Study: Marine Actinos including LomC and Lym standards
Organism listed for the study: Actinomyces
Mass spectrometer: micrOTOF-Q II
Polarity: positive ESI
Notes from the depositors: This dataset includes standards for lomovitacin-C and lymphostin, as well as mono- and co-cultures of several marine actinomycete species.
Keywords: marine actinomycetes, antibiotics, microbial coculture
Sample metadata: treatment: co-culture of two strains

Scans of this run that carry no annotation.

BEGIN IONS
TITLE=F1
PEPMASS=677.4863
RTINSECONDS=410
677.4836 999
675.4572 24
498.4165 25
495.4022 8
395.3127 8
394.2888 16
393.2491 9
295.2123 9
282.2732 15
269.2616 8
240.2265 7
212.1844 8
177.1039 10
156.1153 13
142.1152 8
107.0808 13
102.0727 14
93.0731 14
END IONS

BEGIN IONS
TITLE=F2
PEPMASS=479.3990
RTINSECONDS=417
445.3625 56
444.3594 417
443.3535 999
426.3489 93
425.3465 251
407.3301 56
402.3464 73
401.3411 193
397.3491 93
383.3333 66
343.3045 73
301.2926 157
285.1970 59
247.1442 69
189.0939 76
161.1237 57
133.0911 81
119.0879 75
END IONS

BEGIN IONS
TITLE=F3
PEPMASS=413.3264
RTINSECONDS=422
413.3262 999
411.3460 43
394.2194 22
393.3449 35
377.2251 25
302.2171 31
301.2146 85
287.2039 23
273.2178 30
253.1947 25
211.1449 18
159.1172 18
157.1044 34
147.1179 31
135.1177 28
133.1005 23
117.0743 16
107.0877 17
END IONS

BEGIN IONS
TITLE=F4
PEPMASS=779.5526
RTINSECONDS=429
779.5515 999
691.5016 29
647.4587 58
605.5344 31
497.3266 19
485.3768 29
341.2932 31
339.2861 38
332.2188 27
327.2865 20
310.2425 21
283.2559 31
277.2488 27
259.2074 26
243.2318 19
138.0929 20
121.0953 20
109.1019 35
END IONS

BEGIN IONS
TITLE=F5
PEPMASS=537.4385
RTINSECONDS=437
535.3563 81
534.3630 72
493.3302 53
357.0692 61
355.0796 105
327.2007 85
299.3086 196
299.0622 122
285.0039 114
283.2807 188
282.2806 999
281.2982 142
265.2505 47
225.0435 100
223.0613 80
177.1000 54
133.0864 106
89.0634 85
END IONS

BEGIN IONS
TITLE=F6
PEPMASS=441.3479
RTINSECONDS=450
441.3474 999
439.3438 55
424.3630 27
423.3592 49
301.2693 22
300.2888 111
288.2426 56
287.2384 199
283.2807 25
282.2789 85
270.2785 38
264.2686 23
252.2714 21
191.1842 28
135.1156 21
109.1014 23
107.0882 22
95.0824 20
END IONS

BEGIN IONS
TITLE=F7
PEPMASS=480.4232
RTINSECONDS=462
478.3388 999
477.3368 876
442.3315 210
441.3314 708
440.3357 214
439.3163 425
437.3266 337
402.3502 161
401.3312 241
397.3377 203
372.2768 222
371.2534 383
283.2619 318
239.1486 329
223.0538 165
209.1053 157
109.1009 195
95.0770 188
END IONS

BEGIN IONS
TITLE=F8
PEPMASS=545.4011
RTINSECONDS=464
545.3996 12
543.4153 32
437.3225 21
330.1949 14
329.1935 90
284.1516 13
283.1522 71
254.1460 14
253.1420 120
223.1290 20
221.1185 11
208.1041 25
207.1000 230
193.1201 29
178.0923 63
177.0900 999
END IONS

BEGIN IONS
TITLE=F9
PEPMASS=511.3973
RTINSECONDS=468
511.3964 999
509.3789 148
508.5695 60
507.3662 49
494.4298 77
467.3586 67
409.2267 46
400.3352 49
399.3247 117
356.3230 44
299.3020 42
284.2618 45
283.2658 122
282.2838 139
255.2354 50
254.2440 121
253.2672 41
242.1811 57
END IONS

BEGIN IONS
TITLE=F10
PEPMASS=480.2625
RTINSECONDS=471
478.3512 284
477.3386 352
463.2508 102
462.2524 217
459.3410 117
443.3615 79
441.3386 196
439.3263 142
437.3440 121
401.3415 71
299.0582 68
263.2444 70
225.0422 72
169.9970 100
168.9949 90
167.9955 999
133.0997 81
109.1083 70
END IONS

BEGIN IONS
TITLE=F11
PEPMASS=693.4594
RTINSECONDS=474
693.4573 999
691.4867 256
690.4897 116
551.4930 57
550.4798 34
548.4728 34
523.4911 38
510.4505 50
506.3514 70
505.3459 269
438.2397 31
437.2180 93
249.1060 37
220.2251 38
211.0964 39
143.1120 33
109.0981 40
105.0691 35
END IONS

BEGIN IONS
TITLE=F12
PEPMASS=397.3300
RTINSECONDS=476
397.3302 999
395.3337 22
381.3383 13
380.3204 12
343.9294 17
257.2126 12
256.1778 13
243.1644 16
171.1272 10
161.1024 12
159.1280 23
157.0938 10
147.1203 20
145.0956 16
135.1177 19
119.0922 37
109.1157 13
95.0863 24
END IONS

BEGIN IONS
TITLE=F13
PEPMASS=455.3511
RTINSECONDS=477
455.3513 999
453.3491 63
438.4362 6
423.3540 7
422.3518 8
301.2949 17
300.2934 125
283.2811 20
282.2795 122
271.2855 7
270.2797 23
264.2711 21
254.2849 8
252.2690 17
201.1985 6
200.2029 27
174.1253 12
97.1027 6
END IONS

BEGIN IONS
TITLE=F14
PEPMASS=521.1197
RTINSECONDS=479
415.0372 16
344.9791 15
301.0618 95
300.0640 204
299.0647 673
284.0358 14
283.0402 52
282.0552 44
281.0535 173
228.0291 18
227.0327 153
226.0464 159
225.0462 999
224.0667 63
223.0662 309
209.0187 27
208.0347 28
207.0342 128
END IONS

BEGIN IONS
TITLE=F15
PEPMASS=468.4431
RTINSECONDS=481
466.5364 270
465.3436 84
450.4281 97
432.4122 52
299.2776 104
298.2790 669
281.2730 176
280.2656 999
268.2677 85
262.2513 137
250.2531 108
215.2200 62
214.2167 386
121.0978 59
109.0963 58
98.0588 61
95.0851 56
91.0524 50
END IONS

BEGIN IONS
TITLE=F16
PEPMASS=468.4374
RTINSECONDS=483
466.5365 181
466.3532 90
465.3560 66
452.4465 49
450.4298 94
432.4224 48
299.2755 228
298.2747 868
281.2703 263
280.2675 999
268.2628 184
263.2591 56
262.2491 135
250.2517 121
215.2246 63
214.2188 268
107.0826 53
95.0854 56
END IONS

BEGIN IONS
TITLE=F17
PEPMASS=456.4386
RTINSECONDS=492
454.3591 490
453.3527 752
438.4202 99
420.4193 59
301.2920 168
300.2913 999
283.2818 279
282.2804 944
271.2859 66
270.2804 257
266.2807 38
265.2637 54
264.2715 127
254.2818 70
252.2693 130
238.2513 35
200.2009 264
174.1275 64
END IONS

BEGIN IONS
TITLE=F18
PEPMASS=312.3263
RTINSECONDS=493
299.0600 534
225.0485 999
END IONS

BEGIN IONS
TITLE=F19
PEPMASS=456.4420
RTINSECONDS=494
454.3610 647
453.3564 931
439.4470 46
438.4242 121
420.4215 45
302.2990 41
301.2960 215
300.2930 839
283.2845 253
282.2812 999
271.2866 72
270.2815 145
265.2661 59
264.2729 92
254.2882 90
253.2698 48
252.2711 171
200.2036 180
END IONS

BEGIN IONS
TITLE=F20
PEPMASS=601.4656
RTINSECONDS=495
601.4591 190
599.4526 999
598.4734 54
424.3615 53
423.3585 24
411.3672 47
329.1953 55
284.1523 23
283.1560 121
254.1478 27
253.1484 180
223.1357 46
208.1084 20
207.1007 317
195.0848 22
193.1238 78
178.0917 41
177.0901 898
END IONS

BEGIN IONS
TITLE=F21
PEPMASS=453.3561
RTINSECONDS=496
453.3585 999
451.3619 106
438.4311 107
437.3865 145
436.3785 279
410.3840 57
343.2086 54
300.2939 778
283.2767 94
282.2805 698
270.2857 186
265.2628 56
264.2742 139
252.2732 135
200.1974 110
196.1319 66
149.1389 68
130.0675 58
END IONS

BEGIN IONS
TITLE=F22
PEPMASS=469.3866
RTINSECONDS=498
469.3849 999
467.3697 222
466.5306 49
430.3299 50
344.3318 81
327.3138 61
326.3148 110
299.2744 160
298.2771 568
283.2697 38
280.2708 48
270.2575 42
255.2437 39
250.2580 71
242.2173 57
214.1895 91
199.1789 93
106.0869 55
END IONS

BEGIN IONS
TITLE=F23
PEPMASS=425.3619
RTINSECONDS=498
425.3595 999
411.3618 562
393.3565 286
313.2863 97
215.1399 134
201.1371 108
197.1323 103
175.1148 191
173.1357 113
163.1115 116
161.1021 87
159.1138 181
157.1025 169
147.1152 131
145.1053 87
135.1142 137
133.0907 113
95.0831 155
END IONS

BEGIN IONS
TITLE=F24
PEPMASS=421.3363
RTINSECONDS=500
421.3321 206
403.3281 74
218.1623 155
217.1543 999
199.1450 100
185.1271 67
175.1430 235
174.1385 106
173.1309 373
161.0979 83
159.1149 162
147.1129 80
133.0992 94
121.1010 64
119.0854 92
105.0647 65
98.9804 64
95.0813 79
END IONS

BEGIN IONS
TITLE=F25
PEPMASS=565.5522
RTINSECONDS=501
328.3310 33
327.3300 136
312.3104 21
311.3095 195
310.3055 987
309.3205 137
300.3014 26
299.3004 127
284.2812 18
283.2789 173
282.2753 999
281.2902 132
END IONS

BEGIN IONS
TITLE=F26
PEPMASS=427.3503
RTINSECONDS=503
411.3514 52
410.3407 364
409.3399 999
393.3461 57
392.3374 78
391.3323 128
297.2125 62
270.1885 144
269.1875 428
251.1726 80
243.1686 65
241.1628 83
237.1632 49
227.1423 50
174.0986 62
173.0946 325
149.1286 50
107.0821 67
END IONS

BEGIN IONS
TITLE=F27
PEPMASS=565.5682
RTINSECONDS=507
565.5701 21
563.4188 14
328.3446 42
327.3407 163
312.3188 19
311.3184 199
310.3152 990
309.3298 153
300.3131 36
299.3069 143
284.2950 23
283.2859 187
282.2838 999
281.2993 141
185.1571 63
END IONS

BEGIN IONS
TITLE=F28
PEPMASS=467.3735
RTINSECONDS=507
467.3701 999
465.4023 65
464.4362 53
300.2865 28
282.2897 21
280.2613 20
270.2688 21
264.2751 16
228.1967 22
214.2188 48
156.1809 18
151.0679 25
147.0837 23
137.0621 24
95.0877 15
END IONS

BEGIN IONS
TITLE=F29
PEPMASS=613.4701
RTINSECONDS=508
613.4679 999
611.4684 92
610.4767 20
593.4535 21
592.4420 29
356.0735 31
355.0682 52
327.3149 19
326.3120 33
300.0701 22
299.0649 63
298.2744 57
282.2814 19
281.0549 20
270.2462 54
226.0413 21
225.0482 43
223.0684 27
END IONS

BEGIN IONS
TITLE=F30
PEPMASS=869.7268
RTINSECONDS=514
867.9774 193
867.6290 892
867.2555 285
867.1060 528
866.9346 383
866.6007 999
866.2725 152
865.6061 77
827.5663 107
525.3549 83
485.3639 197
311.2961 120
284.2730 92
283.2696 210
227.2081 83
199.1745 79
187.0768 79
165.0976 130
END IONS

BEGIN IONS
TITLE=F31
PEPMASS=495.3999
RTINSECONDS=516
495.4007 999
493.4125 45
492.3911 16
476.3894 12
457.3414 25
451.3478 13
436.4123 10
345.2046 59
294.2503 13
280.2590 21
233.0954 24
226.2023 14
END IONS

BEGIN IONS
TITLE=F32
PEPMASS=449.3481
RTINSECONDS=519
449.3471 999
447.2942 119
446.3538 31
431.4055 55
337.2260 60
326.2754 33
280.2585 42
212.1528 45
185.1499 107
167.0759 34
150.0271 40
149.0284 43
END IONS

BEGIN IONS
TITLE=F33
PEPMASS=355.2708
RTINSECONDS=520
355.2667 999
353.3425 113
352.3508 318
316.2971 65
313.1920 51
177.1023 85
END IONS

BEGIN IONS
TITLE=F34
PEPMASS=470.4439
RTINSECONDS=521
470.4395 583
468.3779 79
452.4245 79
329.1656 124
301.2888 191
300.2834 734
298.2715 136
283.2769 205
282.2749 999
271.2783 76
270.2707 120
266.2567 67
264.2651 87
254.2827 136
252.2654 175
226.2103 78
214.2172 197
95.0747 67
END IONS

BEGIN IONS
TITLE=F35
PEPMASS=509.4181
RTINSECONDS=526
509.4171 999
507.4341 128
506.4496 19
505.3383 8
492.4589 10
469.3633 6
467.3471 9
465.3677 13
443.3223 8
432.3275 6
382.3245 7
352.3180 7
262.2503 7
226.2065 10
END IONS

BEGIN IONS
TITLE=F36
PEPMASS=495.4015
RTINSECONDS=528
495.4032 999
493.4265 23
493.3070 18
492.4613 37
479.3981 18
457.3331 16
439.3761 28
438.3575 37
411.3548 36
324.3124 12
187.1174 18
END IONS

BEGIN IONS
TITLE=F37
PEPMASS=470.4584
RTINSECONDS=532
470.4574 294
467.3987 65
452.4436 74
434.4338 57
404.4213 55
301.3011 118
300.2923 827
283.2852 216
282.2830 999
271.2888 87
270.2842 150
265.2582 114
264.2693 150
254.2849 72
253.2726 62
252.2738 190
214.2178 326
109.0951 57
END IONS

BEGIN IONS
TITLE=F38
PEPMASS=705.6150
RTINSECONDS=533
703.5399 227
702.5592 213
701.5573 118
441.3708 174
424.3547 391
423.3600 999
407.3429 194
406.3428 956
405.3523 744
397.3382 379
388.3309 158
387.3486 490
334.3219 124
291.2756 261
117.0736 116
116.0728 610
115.0870 993
109.1069 122
END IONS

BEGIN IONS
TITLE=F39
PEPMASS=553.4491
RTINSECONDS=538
551.6369 475
551.4660 97
550.6358 999
550.4462 79
537.5132 240
536.5099 659
519.4840 83
518.4985 171
316.2841 219
299.2852 117
298.2803 508
282.2812 111
281.2632 102
280.2694 651
263.2528 189
262.2599 538
256.2690 337
250.2546 145
END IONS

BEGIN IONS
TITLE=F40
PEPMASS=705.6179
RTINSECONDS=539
705.6270 238
703.5632 280
702.5475 216
701.5553 227
453.2242 142
441.3719 192
424.3533 357
423.3604 775
407.3424 223
406.3431 589
405.3505 942
397.3477 210
388.3434 156
387.3406 368
291.2733 266
283.2630 131
116.0753 365
115.0893 999
END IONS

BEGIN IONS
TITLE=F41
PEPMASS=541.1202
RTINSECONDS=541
541.1199 999
539.5923 143
539.4586 147
538.5920 202
538.4567 184
537.5876 143
522.4876 150
512.4647 79
301.0602 107
300.2942 122
300.0744 71
299.0603 214
284.2864 74
283.2712 74
282.2734 169
264.2677 147
255.2382 108
227.0399 91
END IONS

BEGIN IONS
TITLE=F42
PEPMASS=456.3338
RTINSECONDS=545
454.4047 315
453.4787 223
419.3296 561
300.2821 269
291.3040 315
284.2919 338
283.3192 192
282.2821 592
266.2847 353
264.2791 392
252.2726 230
177.1035 246
175.1451 300
117.0552 192
116.0532 999
109.0949 369
95.0837 500
END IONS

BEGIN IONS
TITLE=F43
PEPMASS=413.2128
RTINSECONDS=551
413.2123 999
411.3327 61
383.1862 60
381.2121 66
337.1625 55
315.1462 53
274.2096 67
END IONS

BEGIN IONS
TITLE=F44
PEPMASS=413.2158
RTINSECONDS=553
413.2148 999
411.3523 72
410.4414 68
383.1975 51
381.1895 93
337.1727 51
283.2032 72
END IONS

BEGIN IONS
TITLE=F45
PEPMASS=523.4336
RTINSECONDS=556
523.4337 999
521.4335 8
283.2642 5
270.2450 29
END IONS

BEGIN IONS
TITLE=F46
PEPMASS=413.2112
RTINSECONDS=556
413.2122 999
411.3595 318
410.4921 122
383.2041 58
381.1911 81
369.2065 60
351.1788 46
337.1631 74
149.1229 79
END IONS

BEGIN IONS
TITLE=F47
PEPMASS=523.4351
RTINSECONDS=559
523.4378 999
521.4505 447
521.2582 305
520.4932 190
519.4551 101
507.4688 149
506.4415 116
411.3666 171
354.2968 104
272.2578 104
270.3189 224
263.2624 142
255.2758 104
END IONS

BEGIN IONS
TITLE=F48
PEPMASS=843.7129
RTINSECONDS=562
841.9146 57
841.6577 163
841.2048 25
840.6387 38
839.6328 25
798.1915 18
779.6151 19
778.5878 27
545.0856 16
453.3668 30
452.3691 88
451.3600 375
435.3586 36
434.3559 426
433.3525 999
399.3057 17
397.2890 17
310.1843 18
END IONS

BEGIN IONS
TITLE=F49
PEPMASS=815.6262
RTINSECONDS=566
815.6312 999
813.6450 129
813.3777 15
812.6347 143
812.2020 14
811.6150 117
795.6149 21
793.5864 19
559.3827 17
385.2845 21
371.2441 14
359.0440 13
356.2903 19
355.2859 75
299.0619 17
279.1375 17
255.2364 24
255.1455 14
END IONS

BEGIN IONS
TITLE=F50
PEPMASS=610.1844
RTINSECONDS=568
418.9966 197
415.0362 100
400.9866 151
357.0695 199
356.0731 345
355.0718 999
344.9793 121
300.0641 188
299.0636 619
286.0122 179
285.0117 810
281.0526 160
268.9845 109
267.0012 259
239.0975 405
221.0857 154
167.0565 299
149.0455 117
END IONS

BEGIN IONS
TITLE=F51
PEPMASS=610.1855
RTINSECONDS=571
418.9956 192
415.0366 86
400.9844 150
357.0690 163
356.0714 304
355.0720 999
344.9786 112
300.0644 163
299.0634 556
286.0116 170
285.0114 694
281.0523 170
268.9851 89
267.0009 205
239.0966 351
221.0857 138
167.0568 256
149.0464 118
END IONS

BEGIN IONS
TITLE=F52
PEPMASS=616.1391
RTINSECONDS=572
616.1406 999
421.9926 34
359.0664 31
358.0696 70
357.0676 102
356.0703 69
355.0713 38
301.0626 75
300.0643 50
299.0620 64
288.0107 39
287.0097 109
286.0160 58
285.0166 63
268.9963 33
240.0972 38
239.0957 38
167.0565 47
END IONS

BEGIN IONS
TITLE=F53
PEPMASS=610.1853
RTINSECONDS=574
418.9959 167
415.0376 91
400.9858 151
357.0686 174
356.0725 291
355.0720 999
344.9781 87
300.0642 145
299.0641 551
286.0119 143
285.0123 583
281.0536 183
268.9846 89
267.0010 218
239.0973 304
221.0858 140
167.0564 190
149.0461 101
END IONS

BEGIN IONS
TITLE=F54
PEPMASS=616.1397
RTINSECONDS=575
616.1384 999
420.9911 319
359.0632 329
358.0685 706
357.0702 847
356.0704 420
355.0707 320
302.0610 296
301.0611 676
300.0633 463
299.0631 406
287.0094 860
286.0132 452
285.0140 578
268.9951 359
241.0954 277
239.0963 344
167.0554 408
END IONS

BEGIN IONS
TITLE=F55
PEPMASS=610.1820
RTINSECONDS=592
418.9960 224
415.0358 115
400.9856 158
357.0698 198
356.0708 358
355.0696 999
344.9789 123
300.0628 181
299.0636 604
286.0100 160
285.0109 708
281.0522 187
268.9820 105
266.9993 194
239.0954 345
221.0842 143
167.0559 251
149.0458 99
END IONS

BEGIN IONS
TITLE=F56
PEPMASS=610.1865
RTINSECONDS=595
418.9960 208
415.0330 122
400.9854 118
357.0707 218
356.0715 380
355.0717 999
303.0214 105
300.0632 168
299.0623 645
286.0160 173
285.0114 626
281.0523 192
268.9836 110
267.0012 204
239.0965 312
225.0458 126
221.0878 132
167.0560 231
END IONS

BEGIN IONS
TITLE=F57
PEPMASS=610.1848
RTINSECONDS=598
418.9955 219
415.0334 124
400.9861 173
357.0709 184
356.0703 358
355.0710 999
344.9777 117
301.0617 117
300.0637 190
299.0628 630
286.0113 134
285.0125 645
281.0534 207
267.0029 182
239.0971 300
225.0459 121
221.0857 129
167.0567 223
END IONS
